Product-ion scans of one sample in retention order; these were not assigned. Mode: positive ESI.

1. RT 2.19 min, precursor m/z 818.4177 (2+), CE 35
large: [679.989 736.292 737.012 778.036 786.639 1164.473 1165.512]
small: [801.142 1065.472 1221.525]

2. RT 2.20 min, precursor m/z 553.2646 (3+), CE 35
large: [541.862 575.440 632.078 690.520]
small: [425.887 457.211 533.646 621.957 676.265 701.576]

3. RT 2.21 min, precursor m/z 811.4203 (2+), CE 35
large: [680.287 736.919]
small: [666.567 680.987 723.065 788.335 793.646 1066.517 1164.587 1165.552]

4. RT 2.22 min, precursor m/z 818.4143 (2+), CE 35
large: [680.098 736.536 777.819 786.606 1164.465]
small: [722.486 778.491 787.483 1065.548 1165.473]

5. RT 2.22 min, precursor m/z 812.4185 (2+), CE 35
large: [680.545 681.468 737.725 789.499]
small: [667.194 736.813 738.447 1165.609 1166.534 1167.539]

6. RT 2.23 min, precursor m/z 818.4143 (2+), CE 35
large: [680.039 736.476 777.794 786.601 1164.487]
small: [722.583 778.425 1065.418 1165.615 1221.496]

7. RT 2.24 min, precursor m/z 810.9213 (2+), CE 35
large: [666.029 679.854 680.506 722.687 736.307 736.942]
small: [787.854 788.557 1164.580 1165.592]

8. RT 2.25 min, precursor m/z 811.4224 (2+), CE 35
large: [680.610 736.929]
small: [666.247 679.969 722.844 788.312 793.474 1066.441 1165.519 1222.575]

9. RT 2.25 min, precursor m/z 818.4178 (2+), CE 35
large: [680.021 736.280 736.916 777.810 786.599 801.081 1164.471]
small: [778.488 1065.442 1165.553]

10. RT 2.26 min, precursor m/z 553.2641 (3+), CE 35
large: [538.588 542.057 575.458 631.863 632.489 676.439 690.264 691.023 701.506 732.976]

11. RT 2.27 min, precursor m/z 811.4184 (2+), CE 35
large: [680.599 737.021]
small: [666.222 679.954 722.942 736.358 788.278 793.933 1165.544 1222.507]

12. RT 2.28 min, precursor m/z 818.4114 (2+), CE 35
large: [680.054 736.546 777.766 786.575 1164.509]
small: [665.980 722.611 778.438 1065.475 1165.572]

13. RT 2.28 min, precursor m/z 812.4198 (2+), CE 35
large: [680.539 681.384 737.049 737.902 789.411]
small: [723.035 723.950 795.097 1166.512 1167.454]

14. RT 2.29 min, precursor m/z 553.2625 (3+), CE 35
large: [541.747 575.586 621.880 632.024 676.536 690.500 701.631]
small: [451.538 457.148 733.050]

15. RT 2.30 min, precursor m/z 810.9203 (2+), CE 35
large: [680.042 736.301 736.977 788.120 1164.499]
small: [665.801 722.340 793.630 1065.396 1165.531]

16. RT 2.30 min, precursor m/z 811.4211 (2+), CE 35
large: [680.322 736.938]
small: [666.365 722.877 737.875 788.521 1066.551 1164.502 1165.455 1222.573]

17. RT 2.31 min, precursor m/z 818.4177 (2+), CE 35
large: [679.989 736.526 777.976 786.547 1164.578]
small: [665.793 801.146 1065.416 1165.570 1221.503]

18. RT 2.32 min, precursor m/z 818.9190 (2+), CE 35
large: [680.042 736.326 737.014 778.166 786.390 787.109 801.012 1065.417 1164.441 1165.539]

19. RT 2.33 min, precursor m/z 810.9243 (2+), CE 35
large: [680.058 736.567]
small: [666.015 680.918 722.648 737.419 788.128 1065.466 1164.494 1165.515]

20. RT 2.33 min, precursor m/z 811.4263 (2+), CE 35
large: [680.164 736.685]
small: [666.175 680.951 723.061 737.431 788.220 793.619 1164.583 1165.573]

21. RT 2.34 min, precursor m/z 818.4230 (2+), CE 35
large: [679.796 736.523 778.015 786.587 1164.487]
small: [665.930 680.424 801.032 1065.398 1165.515]

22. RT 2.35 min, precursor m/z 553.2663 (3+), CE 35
large: [542.102 631.997 690.526]
small: [425.930 529.547 575.327 576.138 621.726 732.778 747.098]

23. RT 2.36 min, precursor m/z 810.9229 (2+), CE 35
large: [679.807 680.505 736.305 737.065 1164.545]
small: [787.826 788.585 793.195 1065.495 1165.504]

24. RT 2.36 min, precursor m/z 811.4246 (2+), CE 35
large: [680.371 737.005]
small: [666.119 722.990 736.335 788.361 789.102 1066.443 1164.641 1165.547]

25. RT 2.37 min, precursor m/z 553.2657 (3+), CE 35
large: [542.220 575.485 621.876 632.071 676.560 690.554 701.486 733.059]
small: [425.978 533.471]

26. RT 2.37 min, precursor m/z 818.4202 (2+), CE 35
large: [679.763 680.385 736.300 736.902 777.852 786.336 786.939 1065.374 1164.463 1165.566]

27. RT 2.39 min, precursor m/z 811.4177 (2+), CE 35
large: [680.241 736.937]
small: [666.233 680.987 722.759 788.495 793.660 1066.452 1164.510 1165.496]

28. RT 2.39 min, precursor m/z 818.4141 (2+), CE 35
large: [680.062 736.233 777.826 786.610 1164.466]
small: [736.926 778.507 1065.440 1165.610 1221.477]

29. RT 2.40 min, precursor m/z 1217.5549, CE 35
large: [449.231 1061.941 1093.718 1095.848 1159.631 1197.920]

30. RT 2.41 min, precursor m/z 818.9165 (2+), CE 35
large: [679.794 680.482 736.287 737.149 777.833 778.543 786.360 787.058 1065.478 1164.568]

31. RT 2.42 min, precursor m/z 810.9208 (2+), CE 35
large: [680.098 736.565]
small: [665.861 722.768 737.495 788.022 793.201 1065.379 1164.505 1165.531]

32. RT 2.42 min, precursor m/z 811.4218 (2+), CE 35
large: [680.266 736.951]
small: [666.318 681.089 722.912 788.290 789.078 794.022 1066.603 1165.574]

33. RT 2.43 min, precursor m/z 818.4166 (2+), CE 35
large: [680.003 736.476 778.256 786.635 1164.546]
small: [666.114 777.560 1065.406 1165.573 1221.554]

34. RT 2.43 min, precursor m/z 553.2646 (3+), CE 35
large: [533.612 541.699 575.435 632.003 676.581 690.496]
small: [542.357 547.389 621.952 747.005]

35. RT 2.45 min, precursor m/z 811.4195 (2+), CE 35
large: [680.243 737.052]
small: [666.265 680.953 722.765 736.320 788.320 793.692 1164.474 1165.514]

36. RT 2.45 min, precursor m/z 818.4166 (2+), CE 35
large: [680.041 736.535 777.750 786.584 1164.517]
small: [744.560 778.378 801.468 1165.572 1221.449]

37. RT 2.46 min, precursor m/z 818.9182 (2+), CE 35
large: [679.784 680.496 736.280 736.997 777.821 778.662 786.322 787.066 1164.591 1165.609]

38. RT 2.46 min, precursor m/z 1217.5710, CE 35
large: [395.320 577.435 699.577 781.255 1101.231 1141.536 1164.873]
small: [449.061 768.508 1199.574]

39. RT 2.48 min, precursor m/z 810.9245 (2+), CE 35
large: [680.039 736.576]
small: [666.053 722.610 737.488 787.827 788.591 793.194 1164.560 1165.511]

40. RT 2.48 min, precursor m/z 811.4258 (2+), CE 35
large: [680.268 736.773 737.493]
small: [666.211 681.016 722.751 788.303 789.026 1164.498 1165.552]

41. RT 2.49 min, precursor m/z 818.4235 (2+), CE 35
large: [679.947 736.266 736.985 777.813 786.584 1164.516]
small: [666.005 744.551 1065.344 1165.616]

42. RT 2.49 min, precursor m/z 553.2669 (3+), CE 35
large: [541.877 575.447 632.085 676.558 690.520]
small: [425.857 527.740 621.956 691.466 732.977]

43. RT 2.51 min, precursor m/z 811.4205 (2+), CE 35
large: [680.273 736.780 737.498]
small: [666.511 680.992 722.992 788.352 793.671 1165.494 1222.517]

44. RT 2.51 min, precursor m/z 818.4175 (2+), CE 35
large: [680.061 736.263 736.999 777.995 786.632 1164.520]
small: [666.031 787.492 1065.523 1165.522]

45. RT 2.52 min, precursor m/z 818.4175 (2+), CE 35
large: [679.999 736.507 777.989 786.612 1164.452]
small: [666.054 744.600 801.024 1065.455 1165.484]

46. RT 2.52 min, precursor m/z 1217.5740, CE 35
large: [607.516 764.228 778.617 830.760 1172.708 1197.885]
small: [608.427 754.430]

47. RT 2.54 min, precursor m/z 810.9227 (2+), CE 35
large: [679.822 680.456 736.553]
small: [666.061 737.404 787.919 788.650 1164.523 1165.527 1221.502]

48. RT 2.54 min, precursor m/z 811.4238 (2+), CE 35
large: [680.555 736.913]
small: [666.178 679.954 722.869 728.053 788.310 789.052 793.567 1165.500]

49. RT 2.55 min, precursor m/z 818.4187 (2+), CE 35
large: [679.737 680.396 736.518 744.417 777.815 786.381 787.033 1164.500]
small: [1165.507 1221.499]

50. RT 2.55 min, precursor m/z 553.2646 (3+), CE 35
large: [541.898 575.570 631.753 632.489 676.591 690.498 701.659 733.108]
small: [538.488 621.805]

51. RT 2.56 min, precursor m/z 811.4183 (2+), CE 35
large: [680.268 737.046]
small: [666.203 680.962 723.032 736.435 788.291 1066.448 1164.476 1165.522]

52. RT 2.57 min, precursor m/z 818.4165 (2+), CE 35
large: [680.006 736.581 777.834 786.599 1164.510]
small: [666.027 778.495 1065.437 1165.489 1221.513]

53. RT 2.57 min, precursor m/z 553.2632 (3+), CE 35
large: [575.564 632.023 676.566 690.537 701.547 733.052]
small: [425.869 541.567 542.312 621.950]

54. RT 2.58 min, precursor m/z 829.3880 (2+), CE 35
large: [583.333 710.022 812.004 1058.327]
small: [584.423 680.411 797.620 1057.459 1059.270 1075.368]

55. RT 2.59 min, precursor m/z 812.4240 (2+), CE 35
large: [680.525 681.434 737.082 737.966 789.430]
small: [666.696 723.987 794.672 1166.589 1167.561]

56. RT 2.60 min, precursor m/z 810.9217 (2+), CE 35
large: [665.985 680.019 736.292 737.004 1164.515]
small: [680.936 722.366 787.915 788.609 1165.552]

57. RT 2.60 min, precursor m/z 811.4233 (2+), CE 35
large: [680.259 736.934]
small: [666.202 681.002 722.778 788.542 793.555 1164.538 1165.578 1222.554]

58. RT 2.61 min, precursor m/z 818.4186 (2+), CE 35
large: [680.022 736.571 777.758 786.516 1164.570]
small: [665.838 778.441 801.217 1065.570 1165.634]

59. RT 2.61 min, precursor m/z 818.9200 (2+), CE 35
large: [679.739 736.247 737.001 777.796 786.589 1164.560]
small: [680.459 778.629 801.535 1221.426]

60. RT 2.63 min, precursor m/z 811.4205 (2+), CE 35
large: [680.400 736.944]
small: [666.584 722.810 788.348 789.160 793.713 1164.555 1165.532 1222.512]

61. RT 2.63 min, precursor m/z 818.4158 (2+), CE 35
large: [680.013 736.499 777.770 786.542 1164.490]
small: [722.603 778.450 1065.474 1165.595 1221.524]

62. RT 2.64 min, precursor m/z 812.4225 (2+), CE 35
large: [680.594 681.521 737.167 737.882 789.361]
small: [667.133 723.701 738.635 794.714 1166.503]

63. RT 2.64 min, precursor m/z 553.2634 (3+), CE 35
large: [541.690 575.463 621.949 631.949 676.581 690.577 733.095]
small: [532.193 538.552 701.594]

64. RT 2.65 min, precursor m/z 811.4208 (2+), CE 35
large: [680.216 736.778 737.560]
small: [666.163 680.961 722.798 788.355 793.271 1164.535 1165.587]

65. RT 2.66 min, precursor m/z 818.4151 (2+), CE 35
large: [679.733 736.478 777.823 786.564 1164.493]
small: [665.826 680.350 722.526 1165.466 1221.533]

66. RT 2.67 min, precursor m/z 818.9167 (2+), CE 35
large: [680.146 736.559 777.800 786.610 1164.501]
small: [778.574 801.507 1065.475 1165.528 1221.497]

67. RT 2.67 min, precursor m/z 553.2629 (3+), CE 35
large: [541.815 575.467 632.048 676.635 690.549]
small: [457.165 547.367 622.045 701.535 733.076]

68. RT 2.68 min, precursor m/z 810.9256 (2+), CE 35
large: [679.796 680.482 736.595]
small: [666.130 722.549 737.463 787.770 788.564 1164.462 1165.641]

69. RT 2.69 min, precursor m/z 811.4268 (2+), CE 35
large: [680.263 736.771 737.462]
small: [666.285 680.942 722.811 788.532 793.719 1164.651 1165.587]

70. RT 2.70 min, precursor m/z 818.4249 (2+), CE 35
large: [680.016 736.574 777.996 786.570 1164.494]
small: [666.108 722.610 801.062 1065.410 1165.568]

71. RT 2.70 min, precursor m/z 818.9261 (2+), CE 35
large: [680.167 736.344 737.048 778.018 786.610 1164.497 1165.501]
small: [787.440 801.136 1065.381]

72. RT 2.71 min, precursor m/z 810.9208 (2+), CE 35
large: [679.799 736.553]
small: [666.019 680.470 722.565 737.412 788.150 1065.466 1164.489 1165.509]

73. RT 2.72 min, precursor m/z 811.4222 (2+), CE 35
large: [680.419 736.788 737.455]
small: [666.297 722.964 788.281 788.942 793.638 1165.473 1222.618]

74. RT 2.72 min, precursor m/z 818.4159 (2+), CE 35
large: [680.008 736.502 777.924 786.582 1164.478]
small: [666.030 722.510 801.110 1065.398 1165.572]

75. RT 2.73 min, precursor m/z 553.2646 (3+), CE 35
large: [541.810 621.930 631.766 690.492 733.067]
small: [425.915 575.256 632.548 676.961 701.376]

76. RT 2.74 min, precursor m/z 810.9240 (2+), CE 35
large: [679.857 680.498 736.275 736.978 788.012 1164.448]
small: [665.954 722.348 793.626 1165.504]

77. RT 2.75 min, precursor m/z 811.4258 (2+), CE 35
large: [680.431 736.819]
small: [666.541 723.028 737.522 788.514 794.143 1066.547 1165.588 1222.554]

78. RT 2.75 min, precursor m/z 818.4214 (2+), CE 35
large: [679.989 736.496 777.996 786.580 1164.512]
small: [666.044 722.640 801.012 1165.626 1221.534]

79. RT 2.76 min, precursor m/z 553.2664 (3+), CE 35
large: [541.638 575.474 621.980 631.976 676.439 690.493 701.559 733.039]
small: [425.963 747.198]

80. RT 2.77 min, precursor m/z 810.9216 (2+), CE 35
large: [680.035 736.580]
small: [665.975 722.387 737.476 787.747 788.446 1164.477 1165.507 1221.556]

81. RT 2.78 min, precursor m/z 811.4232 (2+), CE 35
large: [680.540 736.942]
small: [666.288 679.916 722.820 788.558 1066.480 1164.528 1165.504 1222.548]

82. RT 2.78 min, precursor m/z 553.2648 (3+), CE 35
large: [457.070 529.549 541.749 575.491 631.717 632.345 690.299 690.927 733.025 746.968]

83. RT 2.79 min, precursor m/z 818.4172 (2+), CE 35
large: [680.062 736.548 778.022 786.587 1164.513]
small: [722.682 801.472 1065.401 1165.638 1221.530]

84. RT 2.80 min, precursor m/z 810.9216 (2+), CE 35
large: [679.802 680.467 736.523]
small: [722.938 737.411 788.076 793.166 1164.577 1165.543 1221.517]

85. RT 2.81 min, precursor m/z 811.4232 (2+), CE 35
large: [680.254 736.945]
small: [666.361 681.000 722.837 788.481 793.630 1164.466 1165.465 1222.539]

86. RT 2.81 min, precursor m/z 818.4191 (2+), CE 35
large: [680.058 736.607 777.745 778.413 786.585 1164.517]
small: [665.752 744.462 1165.614 1221.473]

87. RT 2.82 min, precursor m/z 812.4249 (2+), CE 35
large: [680.546 681.436 737.067 737.834 789.434]
small: [666.564 723.988 738.504 1165.531 1167.568]

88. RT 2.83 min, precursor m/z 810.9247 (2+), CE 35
large: [680.143 736.573]
small: [666.024 722.612 737.507 788.065 793.638 1065.489 1164.513 1165.572]

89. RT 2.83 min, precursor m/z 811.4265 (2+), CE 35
large: [680.227 736.400 737.058]
small: [666.333 680.946 722.905 788.458 793.548 1164.499 1165.549]

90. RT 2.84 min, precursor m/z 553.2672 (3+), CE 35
large: [425.876 538.352 542.058 575.508 621.803 631.998 676.246 690.316 691.121 733.596]

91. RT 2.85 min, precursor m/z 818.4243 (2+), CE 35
large: [680.003 736.480 777.779 786.559 1164.498]
small: [665.847 744.481 1065.494 1165.528 1221.449]

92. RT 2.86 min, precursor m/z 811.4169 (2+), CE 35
large: [680.206 736.765 737.466]
small: [666.337 680.959 722.936 788.660 1066.494 1165.512 1222.573]

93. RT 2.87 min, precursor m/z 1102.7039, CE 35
large: [647.262 665.289 666.357 1084.704]
small: [485.309 486.313 608.229 648.254 892.505 1044.549]

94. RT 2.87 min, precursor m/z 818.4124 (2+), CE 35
large: [679.994 736.441 778.132 786.586 1164.475]
small: [666.009 800.796 1065.335 1165.469 1221.509]

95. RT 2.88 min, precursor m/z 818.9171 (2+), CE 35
large: [679.849 736.326 736.946 777.784 786.631 1164.490 1165.521]
small: [680.614 778.580 787.440]

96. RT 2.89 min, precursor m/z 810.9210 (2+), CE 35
large: [680.061 722.561 736.287 736.985 788.102 1164.531]
small: [665.816 793.576 1165.570 1221.562]

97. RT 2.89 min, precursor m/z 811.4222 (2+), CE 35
large: [680.511 736.778 737.524]
small: [666.286 679.869 722.845 788.208 788.897 793.674 1165.592]

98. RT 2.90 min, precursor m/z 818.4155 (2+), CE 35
large: [679.984 736.338 777.856 786.582 1164.487]
small: [736.952 801.042 1065.523 1165.615 1221.579]

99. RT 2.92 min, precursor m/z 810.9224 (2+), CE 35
large: [680.029 736.274 736.966 788.034 1164.526]
small: [666.002 722.603 1065.477 1165.564 1221.490]

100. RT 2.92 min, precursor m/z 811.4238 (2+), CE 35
large: [680.232 736.783 737.471 788.538]
small: [666.192 680.999 723.043 793.647 1164.476 1165.537]

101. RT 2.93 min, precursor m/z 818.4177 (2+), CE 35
large: [679.777 736.465 777.962 786.589 1164.487]
small: [666.023 680.387 744.546 1065.496 1165.481]

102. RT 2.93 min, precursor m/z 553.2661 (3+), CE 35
large: [425.903 533.597 541.960 575.513 631.848 632.590 690.315 691.071 701.567 732.971]

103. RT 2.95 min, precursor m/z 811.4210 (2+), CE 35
large: [680.229 736.735 737.426 788.495]
small: [666.196 680.964 722.945 1164.510 1165.494 1222.514]

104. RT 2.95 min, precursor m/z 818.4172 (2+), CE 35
large: [680.026 736.243 736.861 777.846 786.549 1164.552]
small: [665.973 800.959 1065.459 1165.490]

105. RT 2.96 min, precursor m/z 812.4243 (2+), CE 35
large: [681.262 737.018 737.931]
small: [666.521 680.278 789.293 794.611 1165.433 1166.468 1167.515]

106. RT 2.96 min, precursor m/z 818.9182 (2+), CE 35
large: [679.859 680.561 736.371 737.010 778.093 786.393 787.072 801.128 1164.505 1165.527]

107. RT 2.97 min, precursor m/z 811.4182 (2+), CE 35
large: [680.512 736.785 737.443 788.545]
small: [666.309 722.780 793.810 1164.764 1165.543 1222.545]

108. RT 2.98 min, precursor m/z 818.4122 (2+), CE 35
large: [680.009 736.505 777.833 786.582 1164.522]
small: [744.195 778.498 801.159 1065.466 1165.657]

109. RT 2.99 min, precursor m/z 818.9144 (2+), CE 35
large: [680.040 736.345 736.975 778.276 786.596 1164.476]
small: [665.956 722.646 1065.436 1165.491]

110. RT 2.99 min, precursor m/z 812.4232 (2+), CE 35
large: [681.177 736.757 737.716 789.451]
small: [680.251 723.874 738.509 794.643 1166.525 1167.520]

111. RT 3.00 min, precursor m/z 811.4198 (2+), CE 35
large: [680.137 736.965]
small: [666.196 681.015 722.796 788.382 789.109 793.702 1165.480 1222.427]

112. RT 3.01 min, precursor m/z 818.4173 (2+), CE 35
large: [680.008 736.267 736.876 777.783 786.643 1164.533]
small: [778.432 1065.465 1165.596 1221.497]

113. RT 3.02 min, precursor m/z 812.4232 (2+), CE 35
large: [680.573 681.450 737.014 737.957]
small: [723.980 789.483 794.732 1165.698 1166.685 1167.600]

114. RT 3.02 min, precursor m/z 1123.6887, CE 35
large: [1065.650 1066.627 1106.655]
small: [994.563 995.576 1038.642 1096.575 1105.720]

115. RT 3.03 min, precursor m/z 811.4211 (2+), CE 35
large: [680.237 736.744 737.449 788.458]
small: [666.496 681.023 722.893 1066.469 1164.664 1165.550]

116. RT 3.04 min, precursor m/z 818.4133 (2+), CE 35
large: [679.819 736.477 777.986 786.624 1164.507]
small: [680.449 801.064 1065.442 1165.613 1221.529]

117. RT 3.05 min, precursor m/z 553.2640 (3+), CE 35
large: [542.216 575.490 631.977 676.525 690.529 701.423]
small: [538.766 621.932 691.414 732.975]

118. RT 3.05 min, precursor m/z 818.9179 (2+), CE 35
large: [679.843 680.483 736.348 737.063 777.764 778.419 786.445 787.058 1164.450 1165.494]

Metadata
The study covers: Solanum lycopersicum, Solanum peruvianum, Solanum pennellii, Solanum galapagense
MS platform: LTQ-FT (Thermo Fisher Scientific)
Sample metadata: cultivar: LA3858; organism: Solanum peruvianum; tissue: fruit
Title: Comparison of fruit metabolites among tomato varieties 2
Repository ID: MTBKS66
